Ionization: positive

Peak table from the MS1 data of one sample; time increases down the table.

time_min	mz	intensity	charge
14.67	508.495	3.4e1	-
14.67	493.452	1.2e1	-
14.67	526.430	1.0e1	-
14.68	112.517	4.0e1	-
14.68	659.281	2.2e1	-
14.68	646.621	2.0e1	-
14.68	540.184	2.0e1	-
14.68	530.462	1.6e1	-
14.68	158.955	1.6e1	-
14.69	550.519	3.0e1	-
14.69	498.488	1.8e1	-
14.69	535.494	1.3e1	-
14.69	137.965	1.2e1	-
14.70	637.296	6.4e1	-
14.70	618.592	2.5e1	-
14.70	662.643	2.1e1	-
14.70	115.958	1.3e1	-
14.71	186.977	3.7e1	-
14.71	550.529	2.9e1	-
14.71	607.580	1.6e1	-
14.71	666.580	1.0e1	-
14.71	508.252	1.5e1	-
14.71	146.975	1.1e1	-
14.71	113.963	1.0e1	-
14.72	145.957	3.3e1	-
14.72	642.596	2.1e1	-
14.72	586.543	1.7e1	-
14.73	484.485	2.2e1	-
14.73	144.978	2.2e1	-
14.73	138.979	1.9e1	-
14.73	464.429	1.6e1	-
14.74	564.552	3.2e1	-
14.74	632.611	2.5e1	-
14.74	270.094	1.8e1	-
14.74	494.808	1.0e1	-
14.75	580.579	3.9e1	-
14.75	507.267	3.8e1	-
14.75	602.577	2.4e1	-
14.75	491.436	1.1e1	-
14.75	700.667	1.1e1	-
14.76	223.988	3.9e1	-
14.76	606.601	3.4e1	-
14.76	592.581	3.3e1	-
14.76	554.556	2.8e1	-
14.76	558.497	1.8e1	-
14.76	101.505	1.5e1	-
14.76	178.987	1.3e1	-
14.76	140.996	5.0e1	-
14.76	634.612	2.3e1	-
14.76	663.469	1.3e1	-
14.76	680.692	1.1e1	-
14.77	141.986	3.4e1	-
14.77	468.453	3.0e1	-
14.77	650.659	1.8e1	-
14.77	456.453	1.7e1	-
14.77	481.458	1.6e1	-
14.77	185.987	1.4e1	-
14.77	146.982	1.2e1	-
14.78	145.951	4.0e1	-
14.78	115.966	2.5e1	-
14.78	526.526	2.3e1	-
14.78	644.607	1.6e1	-
14.78	521.486	1.5e1	-
14.78	479.440	8.7e0	-
14.79	546.491	3.7e1	1
14.79	245.879	2.7e1	-
14.79	512.514	2.3e1	-
14.79	652.645	1.4e1	-
14.79	113.971	9.1e0	-
14.80	522.499	4.3e1	1
14.80	507.271	3.3e1	-
14.80	532.481	3.2e1	-
14.80	605.578	2.2e1	-
14.80	539.530	1.8e1	-
14.80	286.900	1.3e1	-
14.80	125.969	1.2e1	-
14.80	391.277	1.1e1	-
14.81	494.473	4.5e1	1
14.81	578.572	3.7e1	-
14.81	574.530	2.6e1	-
14.81	549.523	2.1e1	-
14.82	480.451	3.3e1	-
14.82	142.986	2.3e1	-
14.82	674.660	1.7e1	-
14.82	244.884	1.4e1	-
14.82	494.461	3.3e1	-
14.82	484.476	2.3e1	-
14.82	572.519	1.9e1	-
14.82	158.962	1.6e1	-
14.82	103.954	1.1e1	-
14.83	182.958	6.4e1	-
14.83	582.586	2.8e1	-
14.83	137.961	1.4e1	-
14.84	186.982	4.2e1	-
14.84	534.504	4.1e1	-
14.84	540.541	2.9e1	-
14.84	630.585	1.9e1	-
14.84	561.507	1.7e1	-
14.84	469.455	1.4e1	-
14.85	506.471	3.2e1	-
14.85	624.630	2.2e1	-
14.85	575.529	1.3e1	-
14.85	539.196	1.3e1	-
14.86	594.599	3.7e1	-
14.86	606.587	3.6e1	-
14.86	466.424	2.9e1	-
14.86	609.605	1.7e1	-
14.86	113.966	1.2e1	-
14.87	245.882	3.3e1	-
14.87	602.564	2.2e1	-
14.87	720.728	9.1e0	-
14.87	145.957	3.4e1	-
14.87	144.982	3.0e1	-
14.87	505.247	2.0e1	-
14.87	642.591	1.8e1	-
14.87	555.581	1.2e1	-
14.87	314.274	9.5e0	-
14.88	142.990	3.1e1	-
14.88	492.454	2.8e1	-
14.88	509.484	2.4e1	-
14.88	600.536	1.9e1	-
14.88	638.641	1.9e1	-
14.89	496.481	5.0e1	-
14.89	223.991	4.2e1	-
14.89	634.620	3.0e1	-
14.89	530.477	2.2e1	-
14.89	597.605	9.1e0	-
14.90	538.525	4.1e1	-
14.90	553.545	2.1e1	-
14.90	110.015	1.9e1	-
14.90	649.650	1.9e1	-
14.90	525.515	1.6e1	-
14.90	286.911	1.4e1	-
14.90	427.255	1.0e1	-
14.91	580.579	4.1e1	-
14.91	578.551	3.8e1	-
14.91	532.480	3.7e1	-
14.91	562.537	3.7e1	-
14.91	618.582	3.1e1	-
14.91	616.560	2.1e1	-
14.91	113.962	1.6e1	-
14.92	520.478	4.3e1	-
14.92	554.551	4.0e1	-
14.92	621.623	1.4e1	-
14.93	566.555	5.3e1	-
14.93	564.539	4.3e1	-
14.93	478.435	2.2e1	-
14.93	674.643	1.8e1	-
14.93	469.463	1.8e1	-
14.93	691.456	1.7e1	-
14.93	101.967	1.5e1	-
14.93	167.984	1.1e1	-
14.93	566.565	5.3e1	-
14.93	313.271	4.2e1	-
14.93	574.526	3.3e1	-
14.93	142.993	2.6e1	-
14.93	137.963	1.7e1	-
14.93	440.417	1.1e1	-
14.94	508.488	5.7e1	-
14.94	520.486	4.9e1	-
14.94	524.517	4.2e1	-
14.94	633.602	1.5e1	-
14.94	508.263	1.3e1	-
14.94	125.967	9.1e0	-
14.94	715.179	8.8e0	-
14.95	581.580	2.5e1	-
14.95	523.510	2.4e1	-
14.95	472.484	1.4e1	-
14.95	545.485	1.1e1	-
14.96	482.464	4.9e1	-
14.96	470.465	2.5e1	-
14.96	648.640	2.2e1	-
14.96	595.585	2.1e1	-
14.96	453.789	2.0e1	-
14.96	481.446	1.7e1	-
14.96	654.576	1.2e1	-
14.97	186.981	5.3e1	-
14.97	496.480	5.2e1	-
14.97	518.472	4.4e1	-
14.97	245.877	3.8e1	-
14.97	568.570	3.2e1	-
14.97	551.527	2.6e1	-
14.97	605.588	1.9e1	-
14.97	513.517	1.7e1	-
14.97	649.637	1.6e1	-
14.97	483.478	1.6e1	-
14.97	692.691	1.5e1	-
14.97	712.684	1.2e1	-
14.97	188.970	9.2e0	-
14.98	223.987	5.2e1	-
14.98	606.591	5.1e1	-
14.98	602.555	2.8e1	-
14.98	689.641	1.2e1	-
14.98	109.516	9.1e0	-
14.98	579.560	3.1e1	-
14.98	241.886	2.5e1	-
14.98	676.656	2.3e1	-
14.98	609.626	2.1e1	-
14.98	124.961	1.2e1	-
14.99	590.556	4.6e1	-
